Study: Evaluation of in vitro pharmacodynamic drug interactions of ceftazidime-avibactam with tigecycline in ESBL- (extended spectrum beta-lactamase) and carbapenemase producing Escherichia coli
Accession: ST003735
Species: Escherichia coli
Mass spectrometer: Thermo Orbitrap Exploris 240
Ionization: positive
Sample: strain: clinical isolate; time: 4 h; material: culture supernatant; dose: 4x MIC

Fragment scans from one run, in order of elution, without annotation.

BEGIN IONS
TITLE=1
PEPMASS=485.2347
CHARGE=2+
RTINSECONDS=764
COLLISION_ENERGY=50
116.7928 27
118.4105 25
127.0869 28
127.4310 26
145.9927 27
228.4133 100
END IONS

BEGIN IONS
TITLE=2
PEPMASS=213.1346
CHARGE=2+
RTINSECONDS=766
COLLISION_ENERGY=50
60.0555 7
70.0650 19
83.0602 18
86.0964 27
93.0447 11
110.0712 100
116.0704 7
175.1190 21
228.4179 10
288.2033 11
END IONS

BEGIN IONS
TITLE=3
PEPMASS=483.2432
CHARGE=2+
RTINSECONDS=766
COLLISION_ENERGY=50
127.0874 23
141.1754 21
158.0126 21
228.4024 100
228.4347 64
724.3737 30
939.0566 23
END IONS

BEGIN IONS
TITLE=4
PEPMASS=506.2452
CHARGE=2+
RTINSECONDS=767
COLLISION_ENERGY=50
126.4026 23
134.0710 28
228.4206 100
END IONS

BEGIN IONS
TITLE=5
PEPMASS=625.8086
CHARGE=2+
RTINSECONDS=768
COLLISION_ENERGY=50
228.4069 100
228.4383 44
313.1417 21
688.5335 16
1174.9530 20
END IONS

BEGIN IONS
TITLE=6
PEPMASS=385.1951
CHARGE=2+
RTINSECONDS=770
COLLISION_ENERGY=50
84.0806 28
96.0374 20
97.4975 20
100.8644 22
109.9084 19
127.0868 32
158.0681 19
228.4045 100
228.4356 57
449.7110 21
END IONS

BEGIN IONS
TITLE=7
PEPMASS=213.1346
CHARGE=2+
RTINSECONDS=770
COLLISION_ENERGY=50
60.0557 5
70.0651 23
83.0602 21
86.0965 30
93.0448 13
110.0713 100
116.0707 5
175.1191 19
228.4173 19
288.2028 11
END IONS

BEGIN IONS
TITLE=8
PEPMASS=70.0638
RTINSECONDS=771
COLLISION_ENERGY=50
43.0541 1
68.0494 1
70.0651 100
END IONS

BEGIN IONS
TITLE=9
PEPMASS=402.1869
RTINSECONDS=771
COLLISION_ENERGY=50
70.0651 100
84.0810 18
112.0869 16
224.2433 10
END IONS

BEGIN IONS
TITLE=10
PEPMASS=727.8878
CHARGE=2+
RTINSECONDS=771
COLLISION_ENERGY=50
171.0767 10
226.3916 9
228.4175 100
230.9545 9
305.7872 8
322.6753 8
343.0974 7
567.9623 8
727.8929 24
END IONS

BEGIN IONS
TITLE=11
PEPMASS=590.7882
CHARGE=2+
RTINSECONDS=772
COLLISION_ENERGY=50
127.0867 22
129.1030 17
141.5314 17
228.4034 100
228.4355 62
452.0896 17
513.7517 15
END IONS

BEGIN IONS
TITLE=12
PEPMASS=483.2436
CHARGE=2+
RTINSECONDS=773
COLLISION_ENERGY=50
175.0017 19
228.3986 47
228.4293 100
448.4675 22
END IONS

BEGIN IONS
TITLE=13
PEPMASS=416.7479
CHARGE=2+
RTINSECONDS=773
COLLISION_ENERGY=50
112.0868 29
115.0872 19
129.1029 37
173.1288 38
228.4124 100
241.1292 30
486.2635 23
600.3279 24
727.4084 24
END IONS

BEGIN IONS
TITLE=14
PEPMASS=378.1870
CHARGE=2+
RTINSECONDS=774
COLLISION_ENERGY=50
84.0809 70
104.8771 32
175.1659 29
217.1187 100
228.4079 72
314.8657 31
END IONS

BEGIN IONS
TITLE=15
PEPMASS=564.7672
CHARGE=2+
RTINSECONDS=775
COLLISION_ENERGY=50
158.9892 15
171.0761 16
228.4176 100
256.4617 14
664.0714 15
END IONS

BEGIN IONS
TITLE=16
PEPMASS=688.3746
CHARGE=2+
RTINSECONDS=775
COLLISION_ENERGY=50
143.0817 14
195.8316 11
228.3980 47
228.4305 100
603.3224 29
623.9013 11
688.3657 26
1182.3893 15
END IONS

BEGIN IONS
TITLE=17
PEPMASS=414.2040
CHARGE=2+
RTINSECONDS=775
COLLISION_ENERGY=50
127.0868 7
147.1131 7
155.0813 6
155.2326 5
180.0414 6
228.4225 100
244.1660 15
275.5748 5
300.4911 5
301.1876 8
END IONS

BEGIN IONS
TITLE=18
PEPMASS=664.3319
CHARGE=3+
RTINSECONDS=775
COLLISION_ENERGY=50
207.2811 25
228.3998 66
228.4307 100
244.6100 27
311.5793 26
370.8877 26
422.5132 29
518.3552 26
649.6660 32
1480.3932 31
END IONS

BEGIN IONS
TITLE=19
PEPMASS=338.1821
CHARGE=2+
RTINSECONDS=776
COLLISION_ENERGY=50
107.0494 16
112.0867 70
116.0707 19
136.0755 38
158.0928 19
175.1191 100
228.4279 25
279.1336 17
321.1554 53
338.1821 100
END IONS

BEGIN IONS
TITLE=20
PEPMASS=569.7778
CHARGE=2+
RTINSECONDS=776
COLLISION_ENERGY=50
120.2141 14
127.0865 23
228.3940 30
228.4245 100
271.8972 14
283.2275 12
286.4990 13
291.9608 13
372.2214 14
964.3151 13
END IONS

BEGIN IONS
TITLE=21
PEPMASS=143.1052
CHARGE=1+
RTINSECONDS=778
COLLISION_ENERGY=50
42.9800 42
55.0542 75
70.0650 100
95.1280 50
END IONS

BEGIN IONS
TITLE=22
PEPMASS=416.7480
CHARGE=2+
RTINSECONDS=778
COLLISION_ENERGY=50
90.6636 24
129.1012 28
173.1284 63
228.4267 100
547.8102 28
END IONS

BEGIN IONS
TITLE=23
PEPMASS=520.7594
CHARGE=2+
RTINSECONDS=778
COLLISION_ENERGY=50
218.8201 10
228.4098 100
228.4401 13
234.6962 11
551.5064 10
END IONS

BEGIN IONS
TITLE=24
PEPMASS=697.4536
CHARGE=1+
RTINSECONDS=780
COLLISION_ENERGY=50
109.6695 12
114.1477 14
175.1191 100
228.3335 15
228.3846 42
228.4326 76
228.4918 19
228.5307 12
263.4502 15
END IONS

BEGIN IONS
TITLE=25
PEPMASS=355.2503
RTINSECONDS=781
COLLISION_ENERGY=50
60.0558 60
70.0653 100
83.9437 62
181.1387 66
END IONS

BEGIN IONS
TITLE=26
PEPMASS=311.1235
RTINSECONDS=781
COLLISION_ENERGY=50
57.7618 20
61.4095 22
70.5057 21
84.0809 89
86.8339 22
227.6794 26
228.3743 21
228.4188 100
END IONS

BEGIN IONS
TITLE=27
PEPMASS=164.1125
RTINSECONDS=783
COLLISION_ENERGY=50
58.9634 16
72.0210 17
74.0786 100
117.1035 37
164.1135 38
END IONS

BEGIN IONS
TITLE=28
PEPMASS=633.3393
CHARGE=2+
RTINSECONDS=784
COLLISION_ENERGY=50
187.9302 18
228.4184 100
321.5098 14
1087.7465 18
END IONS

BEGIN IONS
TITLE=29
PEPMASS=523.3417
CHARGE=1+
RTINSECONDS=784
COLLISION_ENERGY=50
70.0653 62
175.1190 100
206.9238 27
287.2939 27
END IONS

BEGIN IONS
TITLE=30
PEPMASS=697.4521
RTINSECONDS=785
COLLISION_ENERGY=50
108.1355 75
175.1203 100
238.8900 73
417.0247 72
533.4050 71
END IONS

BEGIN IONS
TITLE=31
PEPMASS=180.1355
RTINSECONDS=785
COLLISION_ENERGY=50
61.0590 34
73.0753 100
74.0782 94
134.0720 16
END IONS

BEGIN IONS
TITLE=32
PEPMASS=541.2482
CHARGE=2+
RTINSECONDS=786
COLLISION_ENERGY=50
135.3857 13
137.4431 17
228.3948 32
228.4254 100
389.3334 14
638.5708 15
975.8216 16
END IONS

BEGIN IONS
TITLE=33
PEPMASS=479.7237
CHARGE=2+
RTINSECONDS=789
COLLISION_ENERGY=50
101.8265 8
134.9890 7
228.3958 26
228.4276 100
274.6493 9
359.6888 7
384.5184 8
451.2249 8
503.1269 6
END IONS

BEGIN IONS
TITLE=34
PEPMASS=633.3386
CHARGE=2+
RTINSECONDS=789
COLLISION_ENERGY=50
228.4238 100
277.5485 8
816.9171 8
END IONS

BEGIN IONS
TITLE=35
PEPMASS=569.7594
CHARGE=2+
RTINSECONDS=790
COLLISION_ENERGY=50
143.0821 25
149.9972 19
155.0825 26
171.0765 21
228.4086 100
515.4225 16
END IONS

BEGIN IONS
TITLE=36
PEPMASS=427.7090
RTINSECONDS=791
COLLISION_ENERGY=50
70.0651 100
84.0447 19
138.7865 12
154.0821 13
155.5489 15
228.4243 90
END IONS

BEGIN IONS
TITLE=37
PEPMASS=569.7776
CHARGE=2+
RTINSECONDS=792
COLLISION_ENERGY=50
127.0872 31
129.1029 29
140.2880 17
143.0811 20
171.0771 34
228.4260 100
305.1974 20
770.8806 23
895.3964 37
967.2073 20
END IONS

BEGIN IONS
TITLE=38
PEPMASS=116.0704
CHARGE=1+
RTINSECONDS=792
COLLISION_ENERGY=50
70.0650 100
116.0705 20
END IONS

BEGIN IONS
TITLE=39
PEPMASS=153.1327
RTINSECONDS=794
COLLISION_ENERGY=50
59.0595 3
89.0975 100
136.1065 13
END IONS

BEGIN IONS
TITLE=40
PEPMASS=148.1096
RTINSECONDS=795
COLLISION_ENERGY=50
84.0807 30
85.0840 100
131.0898 20
END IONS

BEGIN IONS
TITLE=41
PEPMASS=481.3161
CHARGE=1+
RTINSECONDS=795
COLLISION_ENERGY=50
55.9952 38
60.3842 44
76.1252 46
77.9447 39
82.1593 40
115.2781 47
228.4009 55
228.4309 100
309.7577 39
END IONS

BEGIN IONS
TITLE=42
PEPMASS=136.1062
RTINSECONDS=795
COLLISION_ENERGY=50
59.0593 3
89.0975 100
136.1063 21
END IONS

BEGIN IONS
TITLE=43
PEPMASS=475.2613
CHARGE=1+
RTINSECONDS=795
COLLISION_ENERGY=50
70.0652 100
84.0806 56
196.1615 34
273.0572 35
END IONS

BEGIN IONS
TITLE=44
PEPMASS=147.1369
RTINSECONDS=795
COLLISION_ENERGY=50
56.0494 2
84.0807 100
130.0861 18
END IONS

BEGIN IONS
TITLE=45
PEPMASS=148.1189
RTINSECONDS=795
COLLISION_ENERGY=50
84.0807 29
85.0840 100
131.0898 21
END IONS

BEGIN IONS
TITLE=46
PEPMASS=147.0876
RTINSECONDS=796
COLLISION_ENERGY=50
56.0494 2
84.0806 100
130.0862 19
END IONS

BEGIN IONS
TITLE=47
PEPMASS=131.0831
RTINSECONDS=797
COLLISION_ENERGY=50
72.0807 3
84.0807 23
85.0839 100
END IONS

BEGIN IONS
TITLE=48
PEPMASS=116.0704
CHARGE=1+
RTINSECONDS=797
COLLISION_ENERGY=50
70.0651 100
116.0706 22
END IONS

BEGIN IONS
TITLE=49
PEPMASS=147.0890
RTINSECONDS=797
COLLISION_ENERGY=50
56.0495 3
84.0807 100
130.0862 20
END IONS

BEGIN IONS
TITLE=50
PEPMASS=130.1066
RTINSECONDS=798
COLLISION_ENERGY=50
56.0494 2
84.0806 100
END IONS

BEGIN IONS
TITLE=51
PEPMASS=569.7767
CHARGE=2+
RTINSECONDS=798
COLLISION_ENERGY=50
165.4279 8
228.3953 20
228.4263 100
END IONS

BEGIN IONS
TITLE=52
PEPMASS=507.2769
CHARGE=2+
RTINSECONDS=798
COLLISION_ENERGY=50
143.1178 16
228.4029 100
228.4354 68
241.9575 8
263.2236 8
413.7118 19
507.2795 29
738.0977 9
760.9752 9
896.8404 9
END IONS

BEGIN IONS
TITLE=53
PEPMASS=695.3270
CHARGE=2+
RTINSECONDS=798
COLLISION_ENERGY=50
228.4163 100
320.6921 30
695.3306 71
765.1177 32
803.8602 36
END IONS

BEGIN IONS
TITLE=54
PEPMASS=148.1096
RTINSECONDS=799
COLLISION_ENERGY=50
84.0807 33
85.0840 100
131.0898 23
END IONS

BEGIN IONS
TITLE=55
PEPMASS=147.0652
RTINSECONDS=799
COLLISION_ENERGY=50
84.0807 100
130.0861 18
END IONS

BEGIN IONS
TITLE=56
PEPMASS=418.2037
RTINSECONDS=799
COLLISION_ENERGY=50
70.0652 100
84.0808 64
122.0558 33
184.1813 37
244.9170 34
401.1778 47
END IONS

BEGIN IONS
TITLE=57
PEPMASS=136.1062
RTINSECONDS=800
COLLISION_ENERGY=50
59.0594 3
89.0975 100
91.0542 2
136.1063 22
END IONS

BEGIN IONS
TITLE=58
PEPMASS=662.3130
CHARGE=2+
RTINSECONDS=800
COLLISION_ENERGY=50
144.8519 21
173.4972 20
187.1078 29
207.4177 21
208.2085 20
228.4173 100
595.6931 20
END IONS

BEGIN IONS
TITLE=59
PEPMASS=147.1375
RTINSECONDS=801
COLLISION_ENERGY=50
56.0494 2
67.0541 2
84.0807 100
130.0862 19
END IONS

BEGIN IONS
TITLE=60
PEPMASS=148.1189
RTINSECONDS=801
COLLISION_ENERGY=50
57.0528 2
84.0807 31
85.0840 100
131.0897 24
END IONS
